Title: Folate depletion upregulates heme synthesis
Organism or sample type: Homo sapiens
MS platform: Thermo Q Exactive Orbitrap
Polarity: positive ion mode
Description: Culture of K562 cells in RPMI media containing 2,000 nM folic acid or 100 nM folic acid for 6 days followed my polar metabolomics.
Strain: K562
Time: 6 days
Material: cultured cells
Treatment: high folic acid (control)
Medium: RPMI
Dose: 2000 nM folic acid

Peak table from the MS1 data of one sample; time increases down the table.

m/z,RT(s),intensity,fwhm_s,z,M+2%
198.077,353,1.1e5,24,-,-
469.008,353,1.1e5,15,-,-
252.102,353,1.0e5,11,-,-
307.044,353,1.0e5,9,-,-
240.051,353,9.9e4,15,-,-
158.165,355,9.3e5,22,-,-
217.082,355,8.1e5,19,-,-
130.159,355,7.7e5,26,-,-
235.165,355,4.5e5,9,-,-
133.099,355,3.6e5,17,-,-
291.070,355,2.8e5,22,-,-
296.124,355,2.4e5,28,-,-
122.072,355,2.3e5,15,-,-
132.061,355,2.2e5,17,-,-
350.108,355,2.0e5,24,-,-
240.098,355,1.7e5,24,-,-
263.077,355,1.1e5,15,-,-
86.075,355,1.1e5,11,-,-
132.066,355,1.1e5,11,-,-
251.047,355,1.1e5,48,-,-
345.093,355,1.0e5,28,-,-
115.076,355,1.0e5,11,-,-
118.090,358,3.2e5,15,-,-
86.100,358,3.1e5,11,-,-
140.082,358,2.9e5,20,-,-
119.084,358,2.2e5,15,-,-
420.319,358,2.1e5,78,-,-
132.109,358,2.1e5,17,-,-
194.093,358,1.6e5,22,-,-
264.108,358,1.6e5,22,-,-
420.332,358,1.5e5,100,-,-
283.092,358,1.5e5,46,-,-
279.159,358,1.3e5,78,-,-
254.066,358,1.2e5,11,-,-
272.077,360,9.7e5,35,-,-
215.067,360,7.9e5,20,-,-
245.113,360,4.8e5,22,-,-
239.066,360,4.2e5,69,-,-
289.140,360,1.7e5,35,-,-
118.092,360,1.5e5,11,-,-
